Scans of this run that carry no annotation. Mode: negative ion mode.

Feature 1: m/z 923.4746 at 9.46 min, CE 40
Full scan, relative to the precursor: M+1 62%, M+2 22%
78.958/100%
567.236/45%
539.243/23%
831.456/23%
521.233/18%
523.248/15%
465.316/10%
139.906/10%
170.888/7%
140.010/7%
589.049/7%
325.327/6%
250.285/6%
88.970/6%
187.892/6%
281.054/5%
121.113/5%

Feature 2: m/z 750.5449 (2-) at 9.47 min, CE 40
331.265/100%
750.547/63%
436.285/11%
140.010/5%
239.238/4%
196.039/3%
418.274/3%
163.017/3%
423.520/2%
1435.056/2%
287.275/2%

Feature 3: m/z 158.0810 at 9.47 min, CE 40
115.919/100%
116.070/30%
58.028/24%
158.081/11%
140.071/8%
114.091/7%
98.060/5%
141.889/3%
116.927/3%
99.924/3%
112.075/2%

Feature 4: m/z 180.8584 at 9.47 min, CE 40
180.858/100%
163.886/5%
164.895/2%
68.994/2%
132.989/2%
136.983/2%
161.001/1%
79.956/1%
160.984/1%
92.992/1%
85.084/1%
140.995/1%
137.096/1%
70.963/1%
132.000/1%

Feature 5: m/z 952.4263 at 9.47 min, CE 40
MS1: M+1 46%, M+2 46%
920.436/100%
78.957/57%
242.860/37%
162.893/28%
592.194/14%
257.847/10%
146.898/8%
241.861/8%
267.270/7%
177.880/7%
225.858/6%
161.894/6%
240.861/5%
122.000/5%
267.891/5%
159.094/5%

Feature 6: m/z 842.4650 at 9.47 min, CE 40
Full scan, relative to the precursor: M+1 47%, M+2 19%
78.957/100%
842.462/79%
196.894/44%
774.541/43%
327.234/37%
283.265/34%
279.233/33%
782.418/32%
99.925/28%
115.919/26%
179.891/22%
152.995/20%
141.959/17%
751.036/15%
824.444/14%
806.504/14%
82.058/12%
212.076/11%
260.951/10%

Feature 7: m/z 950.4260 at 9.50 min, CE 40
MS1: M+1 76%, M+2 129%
918.436/100%
78.957/67%
240.860/42%
160.892/28%
239.861/22%
590.197/15%
159.893/14%
144.897/10%
175.879/10%
267.270/7%
143.889/7%
254.847/6%
255.846/5%
589.191/5%
645.047/5%
223.858/4%
186.907/4%
704.223/4%

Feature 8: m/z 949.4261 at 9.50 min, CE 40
917.436/100%
78.958/76%
239.860/47%
159.893/32%
589.193/17%
238.860/13%
143.898/10%
254.849/10%
222.859/8%
142.889/8%
917.270/7%
158.893/7%
184.924/7%
470.119/7%
168.893/6%
546.155/5%
500.376/5%
308.669/5%
258.050/4%

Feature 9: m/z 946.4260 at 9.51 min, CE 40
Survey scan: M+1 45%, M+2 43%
914.435/100%
236.861/65%
78.957/63%
156.894/38%
586.193/25%
251.849/17%
219.857/15%
139.891/11%
140.899/11%
165.894/9%
493.890/7%
397.043/7%
811.085/7%
288.044/6%
171.881/6%

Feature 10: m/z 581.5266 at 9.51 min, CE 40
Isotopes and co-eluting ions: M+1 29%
162.453/100%
400.356/94%
113.788/92%
90.940/84%
73.693/77%
92.050/76%

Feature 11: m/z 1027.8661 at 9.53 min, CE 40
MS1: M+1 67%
981.853/100%
96.503/76%
506.118/55%
295.535/42%
188.563/39%
74.834/38%
77.299/36%
71.376/36%
108.424/34%
153.497/33%
71.466/33%
79.240/31%

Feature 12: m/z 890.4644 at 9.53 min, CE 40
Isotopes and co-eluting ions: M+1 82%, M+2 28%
78.957/100%
530.235/90%
196.894/60%
179.892/48%
116.927/41%
115.919/23%
180.899/22%
177.911/12%
548.249/9%
219.923/8%
99.924/8%
179.919/6%

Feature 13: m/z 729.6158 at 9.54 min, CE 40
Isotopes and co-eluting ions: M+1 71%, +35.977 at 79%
70.566/100%
469.150/100%
90.133/88%
63.469/87%
63.667/83%
73.222/78%
100.748/76%
192.834/75%

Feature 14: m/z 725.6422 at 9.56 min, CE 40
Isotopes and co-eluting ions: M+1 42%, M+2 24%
68.491/100%
159.893/47%
195.929/19%
65.383/18%
116.408/17%
62.187/15%
54.374/15%
59.237/14%

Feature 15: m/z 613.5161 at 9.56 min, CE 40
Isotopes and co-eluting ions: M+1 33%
61.987/100%
84.392/3%
139.366/2%
168.706/2%
145.234/2%
328.166/2%
183.397/2%

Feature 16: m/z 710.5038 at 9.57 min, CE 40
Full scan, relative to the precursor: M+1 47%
115.919/100%
158.975/31%
341.946/8%
341.218/8%

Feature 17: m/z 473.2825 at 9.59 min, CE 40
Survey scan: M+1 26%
473.282/100%
205.160/20%
457.251/11%
55.071/3%

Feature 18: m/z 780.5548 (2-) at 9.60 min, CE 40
303.233/100%
780.560/78%
283.264/55%
494.325/10%
331.264/8%
1195.514/6%
1387.228/6%
1533.583/5%
269.250/5%
319.308/5%
259.242/5%
174.223/4%
165.987/4%
115.899/4%

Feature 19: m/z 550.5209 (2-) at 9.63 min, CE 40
550.521/100%
294.280/62%
251.238/25%
237.222/16%
268.265/12%
263.238/9%
269.248/8%
310.275/7%
502.498/7%
520.509/7%
267.270/5%
518.497/4%
266.250/4%

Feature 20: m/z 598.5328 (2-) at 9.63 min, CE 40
552.527/100%
295.282/18%
294.280/8%
1076.828/7%
296.285/6%
390.104/6%
537.745/6%
772.842/6%
406.104/6%

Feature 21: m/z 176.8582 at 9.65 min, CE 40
176.858/100%
159.884/14%
92.994/11%
160.892/8%
115.919/2%
113.001/2%
128.994/2%
137.002/2%
51.010/1%
86.083/1%
144.938/1%
103.122/1%
129.014/1%
105.033/1%

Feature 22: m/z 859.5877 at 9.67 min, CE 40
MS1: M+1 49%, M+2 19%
115.919/100%
158.975/26%
99.924/3%
116.927/3%

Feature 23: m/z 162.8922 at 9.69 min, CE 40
162.893/100%
92.994/8%
145.890/7%
142.991/4%
116.920/4%
118.992/2%
119.049/1%
114.999/1%
68.994/1%
91.017/1%
118.923/1%
95.035/1%
52.948/1%
125.832/1%

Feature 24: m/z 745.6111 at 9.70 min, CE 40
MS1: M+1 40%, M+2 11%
699.607/100%
474.963/61%
370.229/61%
380.999/60%
191.813/56%
197.013/52%
128.052/52%
109.947/51%

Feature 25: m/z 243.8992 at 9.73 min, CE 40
61.987/100%
159.893/86%
243.900/19%
200.851/19%
197.906/18%
115.919/17%
99.924/13%
100.925/7%
158.892/5%
161.893/3%
151.913/3%
199.850/2%
116.927/2%
158.974/2%

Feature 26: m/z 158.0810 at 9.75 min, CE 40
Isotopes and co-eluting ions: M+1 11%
115.919/100%
116.070/31%
58.028/26%
158.081/10%
114.091/8%
140.070/6%
98.060/5%
141.889/5%
116.927/4%
99.924/4%
100.932/2%

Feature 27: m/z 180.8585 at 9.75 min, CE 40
180.858/100%
163.886/15%
136.982/10%
164.895/9%
92.992/8%
68.994/4%
79.956/4%
161.001/3%
132.989/3%
160.985/3%
94.992/2%
115.919/2%
104.995/2%
108.045/2%
116.995/2%
140.996/1%
65.002/1%
66.089/1%
79.952/1%
114.958/1%

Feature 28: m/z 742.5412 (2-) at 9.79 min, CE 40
279.233/100%
742.541/56%
283.264/36%
115.919/5%
480.313/4%
281.249/4%
140.011/3%
1170.236/3%
554.492/2%
127.487/2%

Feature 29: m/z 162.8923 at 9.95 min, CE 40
162.893/100%
92.994/9%
145.890/6%
142.991/4%
116.920/3%
118.991/2%
69.073/1%
68.994/1%
91.018/1%
94.993/1%
119.049/1%

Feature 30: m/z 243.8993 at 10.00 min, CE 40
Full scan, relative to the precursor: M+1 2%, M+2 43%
61.987/100%
159.893/42%
197.906/20%
243.900/18%
200.850/9%
99.924/7%
115.919/5%
100.924/3%
158.892/3%
119.922/2%

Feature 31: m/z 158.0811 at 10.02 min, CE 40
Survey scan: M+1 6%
115.919/100%
116.070/27%
58.028/25%
158.081/13%
114.091/9%
140.071/7%
141.889/5%
116.927/4%
98.060/4%
99.924/3%
142.890/2%

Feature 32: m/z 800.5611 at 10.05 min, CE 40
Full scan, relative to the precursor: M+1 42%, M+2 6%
327.234/100%
78.958/42%
283.242/41%
800.557/28%
516.922/23%
111.096/20%
79.103/19%
80.023/19%

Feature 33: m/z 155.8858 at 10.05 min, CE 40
155.886/100%
139.891/8%
84.044/6%
58.028/4%
123.031/1%
152.011/1%

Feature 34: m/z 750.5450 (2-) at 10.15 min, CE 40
303.233/100%
750.547/64%
464.315/21%
196.037/7%
140.011/7%
259.244/7%
446.302/4%
267.271/4%
1276.746/3%
466.168/3%
253.254/2%
456.094/2%
219.897/2%
174.308/2%
103.428/2%
148.797/2%

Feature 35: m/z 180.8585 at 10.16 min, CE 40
180.858/100%
163.887/16%
136.982/9%
92.992/9%
164.895/7%
79.956/5%
68.994/4%
161.001/4%
132.990/3%
115.919/2%
104.994/2%
160.985/2%
140.995/2%
116.995/2%
94.992/2%
84.107/1%
127.141/1%
106.028/1%

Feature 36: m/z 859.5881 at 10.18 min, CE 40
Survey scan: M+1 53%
115.919/100%
158.975/24%
99.924/3%
352.663/2%

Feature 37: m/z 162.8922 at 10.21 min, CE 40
162.893/100%
92.994/8%
145.890/6%
142.992/4%
116.920/2%
118.991/1%
68.994/1%
119.049/1%

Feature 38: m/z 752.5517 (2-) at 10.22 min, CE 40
752.553/100%
304.236/71%
303.232/51%
305.239/29%
465.319/10%
466.320/10%
140.010/6%
331.266/6%
196.037/5%
678.652/4%
303.264/4%
1195.080/4%
855.077/4%
103.718/4%
745.065/4%
700.984/4%
243.936/3%
398.747/3%
339.949/3%
304.162/3%
155.634/3%
314.946/3%
125.759/3%
268.900/3%
259.245/3%
260.244/3%
349.687/3%
199.496/3%

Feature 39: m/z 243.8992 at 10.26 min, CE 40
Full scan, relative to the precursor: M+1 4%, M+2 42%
61.987/100%
159.893/60%
197.906/20%
243.899/18%
200.851/12%
115.919/10%
99.924/10%
100.924/4%
158.892/3%

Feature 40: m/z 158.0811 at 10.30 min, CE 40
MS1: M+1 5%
115.919/100%
116.070/28%
58.028/24%
158.081/11%
114.091/8%
140.071/7%
98.060/5%
141.889/4%
116.927/3%
99.924/2%

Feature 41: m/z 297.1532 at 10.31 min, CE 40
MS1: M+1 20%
297.153/100%
183.011/52%
197.027/6%
184.019/3%
62.963/3%
216.009/3%
256.984/2%
69.099/2%
69.095/2%
228.990/2%
216.992/2%
188.997/1%
79.956/1%
68.994/1%

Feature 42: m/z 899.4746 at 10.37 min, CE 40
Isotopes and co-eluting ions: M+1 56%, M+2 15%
78.958/100%
567.241/49%
521.233/28%
523.248/27%
539.243/21%
807.463/15%
631.927/13%
632.762/12%
578.782/11%
750.532/11%

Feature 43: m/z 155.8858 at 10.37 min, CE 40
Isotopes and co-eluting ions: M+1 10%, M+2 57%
155.886/100%
139.891/9%
58.028/5%
84.044/5%
85.028/2%
117.954/1%

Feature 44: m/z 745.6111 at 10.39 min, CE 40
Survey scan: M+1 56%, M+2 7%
78.958/100%
745.616/64%
185.100/19%
168.042/19%
429.272/19%
104.977/18%
321.783/18%
72.091/17%

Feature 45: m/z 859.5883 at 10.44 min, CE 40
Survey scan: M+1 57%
115.919/100%
158.974/27%
116.927/2%

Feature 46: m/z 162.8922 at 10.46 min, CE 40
162.893/100%
92.994/8%
145.890/7%
142.992/3%
118.991/2%
116.920/2%
68.994/1%
119.049/1%
121.039/1%
135.044/1%
94.992/1%
114.999/1%

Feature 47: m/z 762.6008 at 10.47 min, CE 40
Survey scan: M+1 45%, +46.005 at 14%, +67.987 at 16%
61.987/100%
313.252/3%
229.041/3%
133.036/3%
56.059/2%

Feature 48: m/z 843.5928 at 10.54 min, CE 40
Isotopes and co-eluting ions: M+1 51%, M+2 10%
115.919/100%
158.975/21%
714.358/4%
345.396/3%
144.123/3%
95.054/3%

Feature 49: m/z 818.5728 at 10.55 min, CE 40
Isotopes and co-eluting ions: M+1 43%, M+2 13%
327.233/100%
311.297/78%
78.957/35%
758.589/27%
283.244/26%
818.582/24%
508.342/19%
726.867/16%
279.234/15%
726.738/14%
62.947/14%
657.753/13%
61.046/13%

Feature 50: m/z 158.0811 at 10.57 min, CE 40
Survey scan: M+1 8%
115.919/100%
116.070/31%
58.028/26%
158.081/13%
114.091/9%
140.070/7%
116.927/4%
141.890/4%
98.060/4%
99.924/3%
100.932/2%
142.890/2%

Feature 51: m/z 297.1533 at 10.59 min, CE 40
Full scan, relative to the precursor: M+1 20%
297.153/100%
183.011/58%
197.027/4%
184.019/3%
256.983/3%
276.990/3%
216.009/2%
79.955/2%
228.990/2%
62.963/2%
230.026/1%
68.994/1%

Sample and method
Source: Mus musculus
MS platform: Thermo Q Exactive Plus Orbitrap
Sample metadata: time: 8 weeks post-surgery; genotype: Fgf21 floxed control (wild type); material: heart; treatment: sham surgery (control); method: negative ion mode, reversed phase C18; surgery: Sham
Dataset: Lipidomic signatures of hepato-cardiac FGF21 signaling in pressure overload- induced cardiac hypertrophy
